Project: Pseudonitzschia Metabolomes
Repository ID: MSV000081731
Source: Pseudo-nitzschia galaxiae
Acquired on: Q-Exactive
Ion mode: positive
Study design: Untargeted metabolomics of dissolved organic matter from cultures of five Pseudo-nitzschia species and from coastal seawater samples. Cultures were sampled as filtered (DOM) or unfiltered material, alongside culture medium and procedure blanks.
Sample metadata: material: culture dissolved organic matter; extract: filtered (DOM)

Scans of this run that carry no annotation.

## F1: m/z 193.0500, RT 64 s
147.0475 100
84.0572 81
161.0269 32
97.0285 17
143.0163 11
87.0264 8
193.0522 7
81.0337 5
175.0875 3
99.0442 3
115.0215 2
107.9602 2
85.0284 1
129.0373 1
83.0493 1
157.0318 1
85.0108 1

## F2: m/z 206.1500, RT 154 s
189.0743 100
147.0638 65
146.0602 18
145.0846 12
119.0687 8
160.0956 8
178.0502 7
91.0544 6
171.0638 5
133.0844 4
188.0708 4
118.0656 3
144.0815 1
143.0686 1
132.0812 1

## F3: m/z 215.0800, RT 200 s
169.0760 100
215.0825 97
109.0649 5
154.0865 5

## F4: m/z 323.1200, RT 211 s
305.1134 100
245.0932 36
323.1157 31
287.1021 23
259.1065 13
305.1469 10
263.1028 8
227.0814 7
247.1074 6
203.0823 6
136.0761 5
189.0914 5
287.1333 5
291.1331 3
231.1015 3
241.1233 3
164.0723 3
273.1232 3
277.1168 3
203.1082 3
259.1337 3
216.1030 3
93.0701 3
217.0999 3
175.0752 3
219.1134 3
187.1115 3
145.1017 3
221.1173 3
260.0914 3
161.0962 2
213.1262 2
291.0971 2
185.0966 2
215.1068 2
109.0653 2

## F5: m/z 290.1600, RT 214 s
169.0862 100
127.0755 32
227.1280 24
101.0599 23
111.0442 22
167.1071 22
109.0651 20
139.1117 17
123.0804 17
255.1237 16
185.1174 13
273.1324 11
129.0547 10
121.1014 10
219.1013 9
237.1126 9
209.1178 8
84.0810 7
191.1066 7
123.1168 6
258.1318 5
81.0701 5
107.0855 3
125.0962 3
149.0967 3
157.1229 3
115.0752 3
135.0801 3
85.0650 3
99.0441 3
83.0494 3
97.0650 3
272.1102 3
244.1522 2
151.0760 2
255.0862 2

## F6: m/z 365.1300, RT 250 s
305.1131 100
365.1346 66
245.0925 43
333.1084 32
323.1240 30
263.1028 24
287.1026 24
291.0975 12
259.1080 11
315.0974 9
241.0978 7
217.0984 6
273.0872 5
203.0818 5
166.0502 5
269.0922 5
227.0822 4
242.0817 4
247.1082 3
176.0710 3
168.0659 3
289.1184 3
347.1218 2
297.0865 2
271.1081 1
138.0550 1
277.1180 1
235.1084 1
270.0762 1
140.0711 1
202.0874 1
250.0708 1
319.1466 1
199.0876 1
228.0664 1
246.0758 1

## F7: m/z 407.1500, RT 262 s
375.1190 100
315.0970 65
255.0768 21
269.0921 19
297.0863 19
343.0910 13
333.1444 7
168.0656 6
271.1088 5
299.1003 5
283.0697 4
287.1017 4
357.1064 4
241.0975 4
227.0819 4
301.0818 3
317.1126 3
257.0921 3
389.1305 3
148.0875 3
325.0815 3
389.2107 3
243.0766 2
303.0961 2
108.0443 2
329.1104 1
297.1166 1
389.1702 1
255.1379 1
273.0871 1
361.0997 1
371.1539 1
347.1228 1
226.0871 1
255.1008 1
215.1072 1

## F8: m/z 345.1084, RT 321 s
299.1022 100
215.0820 60
345.1037 55
271.1077 51
243.0768 36
283.1083 26
317.1123 19
313.0915 16
204.1135 15
285.1229 13
206.0812 11
287.1465 9
229.1038 9
229.0609 9
243.1119 9
327.0960 8
107.0860 7
164.0709 5
97.0649 5
109.0649 4
121.0645 4
273.1293 4
122.0599 4
169.0863 4
121.1015 4
175.1123 4
327.1656 4
115.0752 4
281.0926 4
135.0804 4
327.1294 3
271.1347 3
95.0855 3
95.0493 3
215.1250 3
191.1072 3

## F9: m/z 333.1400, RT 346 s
301.1180 100
283.1075 97
241.0975 91
273.1233 71
255.1132 45
333.1357 33
229.0976 19
240.0890 18
226.0737 17
259.1081 13
227.1180 12
315.1289 9
213.1026 7
228.0857 7
256.0954 6
268.0840 5
145.1013 5
288.1226 4
95.0493 4
122.0602 4
188.1076 4
136.0760 4
315.1960 3
97.0650 3
105.0701 3
171.1167 3
119.0855 3
214.0864 3
221.1536 3
210.0917 3
269.1538 3
297.1482 3
287.1353 3
169.1019 3
131.0857 3
157.1015 3

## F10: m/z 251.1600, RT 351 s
151.0756 100
207.1381 33
189.1275 23
177.0911 15
233.1538 13
195.1016 10
167.1069 9
123.0805 9
233.1181 8
205.1223 5
165.0912 5
149.0963 5
191.1068 5
111.0441 4
163.1120 4
145.1014 4
119.0856 4
107.0855 4
191.0897 4
121.1014 4
209.1174 3
131.0853 3
131.0686 3
95.0492 3
93.0699 3
159.1174 3
109.0648 3
121.0647 3
173.1330 3
187.1125 3
191.1433 3
99.0441 3
149.0598 3
81.0702 2
135.0803 2
105.0699 2

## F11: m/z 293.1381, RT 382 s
149.0236 100
293.1365 51
175.0757 32
203.0705 31
101.0599 27
123.0805 10
275.1281 9
161.0599 7
145.1014 6
121.1014 6
284.1745 5
275.1635 5
131.0860 5
233.1167 5
107.0857 5
119.0858 4
133.1015 4
247.1323 4
95.0856 4
215.1069 4
219.1375 4
105.0701 4
93.0700 4
233.1543 4
175.1114 4
109.0653 2
217.1219 2
122.0604 2
157.1017 2
189.0913 2
159.1176 2
187.1121 2
97.0652 2
95.0493 2
257.1174 2
135.0806 2

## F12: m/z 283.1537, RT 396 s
181.0864 100
223.1332 85
283.1516 85
125.0964 80
265.1435 80
113.0599 59
225.1122 55
107.0857 51
247.1328 42
123.0805 40
205.1225 39
207.1025 36
111.0807 34
137.0961 33
163.1120 30
95.0493 29
179.1070 29
119.0858 28
139.0754 26
219.1382 26
177.1277 25
97.0648 25
153.0911 25
109.0651 25
159.1169 25
135.1170 24
165.0916 24
181.1224 23
145.1014 23
161.0962 21
187.1125 19
135.0807 18
129.0548 18
121.1014 18
95.0857 18
147.0809 18

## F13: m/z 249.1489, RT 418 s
249.1472 100
213.1277 30
231.1385 27
189.1276 19
145.1015 19
193.0864 13
147.0804 13
119.0858 12
203.1436 12
163.1121 11
121.1014 10
123.0808 10
107.0857 10
185.1327 9
173.0961 9
105.0701 8
133.1012 8
161.0963 8
191.1072 8
147.1174 7
95.0491 7
161.1326 7
149.0964 6
171.1165 6
121.0650 6
195.1161 6
157.1013 6
189.0910 6
175.1118 6
151.0755 5
133.0650 5
135.0805 5
175.0755 5
137.0964 5
109.0649 5
131.0856 5

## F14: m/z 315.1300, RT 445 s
227.1183 100
287.1388 56
255.1129 52
269.1284 47
297.1230 35
253.1336 14
315.1305 10
199.1235 5
152.0706 5
241.1342 4
134.0600 4
212.0947 4
251.1187 3
172.0763 3
186.0922 2
242.1179 2
297.1831 2
210.0914 2
182.0970 2
185.1329 1
145.1014 1
214.1113 1
109.1015 1
107.0857 1
173.1327 1
133.1013 1
224.1078 1
279.1733 1
123.0808 1
148.0760 1
259.1418 1
119.0857 1
121.1013 1
252.1013 1
120.0813 1
81.0702 1

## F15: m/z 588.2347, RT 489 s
269.1285 100
243.1494 47
268.0599 11
570.2273 10
242.1420 8
241.1341 7
310.0714 6
269.0992 4
302.1025 4
305.1715 3
328.0838 3
306.1744 3
140.0677 3
89.0599 2
242.0824 2
214.1221 2
189.9175 2
498.8903 2
145.8732 1
80.0420 1

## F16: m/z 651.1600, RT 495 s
523.2521 100
651.1657 27
361.1984 5
331.0990 2

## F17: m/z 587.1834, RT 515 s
587.1842 100
287.1316 41
282.9793 31
264.9689 15
300.9897 13
161.0123 9
201.0072 9
143.0017 7
305.1420 7
182.9967 6
361.1694 6
246.9582 5
144.9810 5
162.9917 5
84.9598 4
98.9754 4
240.9692 4
569.1732 3
527.1625 3
116.9860 3
242.9849 3
198.9584 3
173.0124 2
357.0166 2
375.0277 2
219.0177 2
224.9747 2
158.9967 2
146.9965 2
155.0017 2
228.9691 2
124.9910 2
140.9859 1
222.9585 1
134.9965 1
459.1374 1

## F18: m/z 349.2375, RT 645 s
349.2352 100
125.0598 71
149.0235 49
153.0553 35
111.0443 35
143.0707 27
97.0650 23
317.2122 18
93.0700 18
121.1013 15
81.0702 14
123.0806 13
149.0963 13
109.1012 12
149.1331 12
95.0857 12
107.0493 11
89.0597 11
119.0853 11
155.0706 7
79.0546 7
147.0813 7
299.2004 7
145.1013 7
187.1485 6
121.0651 6
107.0858 6
123.1165 6
109.0649 6
151.1119 5
135.0808 5
147.1172 5
133.1017 5
135.1168 4
91.0543 4
157.0867 4

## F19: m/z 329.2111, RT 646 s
329.2093 100
105.0701 86
93.0699 61
187.1115 58
91.0543 54
119.0858 49
79.0545 46
121.1015 42
133.0648 37
147.0803 35
107.0492 33
131.0857 30
297.1848 29
81.0702 28
149.0965 27
98.9844 24
145.1014 23
101.0598 22
95.0857 22
143.0858 20
133.1013 19
269.1889 18
107.0855 18
117.0697 17
129.0700 16
95.0494 16
121.0653 11
161.0960 10
195.1178 10
179.1060 10
129.0547 10
165.0911 10
185.1328 9
147.1167 9
83.0861 9
123.0810 9

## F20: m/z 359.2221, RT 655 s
359.2169 100
121.0648 38
107.0492 31
101.0598 30
327.1957 30
181.0864 24
129.0549 16
163.0757 14
91.0542 11
119.0856 8
147.0802 8
187.0756 8
95.0857 8
145.1010 8
250.1196 8
109.1013 7
117.0699 7
123.0441 7
159.1167 7
121.1008 7
105.0702 7
133.0652 7
207.1015 6
159.0807 6
295.1704 6
81.0701 5
131.0860 5
133.1017 5
183.1173 5
175.0761 5
193.1024 5
129.0697 5
107.0857 4
181.1012 4
191.1060 4
147.1172 4

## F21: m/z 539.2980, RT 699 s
539.2986 100
371.1630 15
530.7011 2

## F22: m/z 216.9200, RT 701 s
80.9481 100
90.9767 30
107.9673 2

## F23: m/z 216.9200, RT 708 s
80.9481 100
90.9768 25
107.9669 3

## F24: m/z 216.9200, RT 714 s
80.9481 100
90.9768 27
107.9670 3

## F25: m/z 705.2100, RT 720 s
91.0575 100
357.0682 74
356.0708 62
358.0707 45
355.0714 40
361.0285 37
362.0283 34
300.0609 33
360.0298 32
432.0876 31
359.0282 31
301.0593 31
223.0636 30
167.0558 29
285.0098 28
286.0100 28
299.0620 27
225.0432 25
302.0596 24
287.0070 24
224.0656 22
431.0865 21
227.0407 12
430.0896 11
372.1034 11
225.0624 10
226.9526 8
375.0789 8
114.0735 8
288.0088 8
90.9771 8
373.1010 7
168.0556 7
303.0216 7
92.0567 7
371.1027 7

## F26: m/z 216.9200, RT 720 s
80.9481 100
90.9768 28
107.9668 3

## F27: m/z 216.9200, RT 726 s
80.9481 100
90.9767 28
107.9670 2

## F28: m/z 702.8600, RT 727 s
226.9518 100
158.9643 51
90.9767 38
362.9272 16
430.9143 4
294.9390 4

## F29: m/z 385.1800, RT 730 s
324.3263 100
385.1790 44
80.9482 2
232.8126 1

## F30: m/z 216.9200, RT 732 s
80.9481 100
90.9768 28
107.9668 2

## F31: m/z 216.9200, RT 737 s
80.9481 100
90.9768 26
107.9670 2

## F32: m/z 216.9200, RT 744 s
80.9481 100
90.9768 27
107.9671 2

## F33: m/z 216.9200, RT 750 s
80.9481 100
90.9768 29
107.9670 2

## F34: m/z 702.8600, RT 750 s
226.9520 100
158.9644 53
90.9768 34
362.9272 18
430.9140 6
294.9384 4
673.2905 1

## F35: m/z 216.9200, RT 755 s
80.9481 100
90.9768 31
107.9669 2

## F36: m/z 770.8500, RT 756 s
226.9520 100
158.9644 49
90.9768 32
362.9271 20
430.9138 10
294.9387 5
195.0047 2

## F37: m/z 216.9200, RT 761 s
80.9481 100
90.9768 26
107.9670 1
87.9771 1

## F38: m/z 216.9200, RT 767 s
80.9481 100
90.9768 31
107.9670 2

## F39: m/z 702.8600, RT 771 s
226.9520 100
158.9644 52
90.9768 37
362.9268 20
430.9146 4
294.9394 4
673.3045 1

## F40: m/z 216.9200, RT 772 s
80.9481 100
90.9768 29
107.9669 2
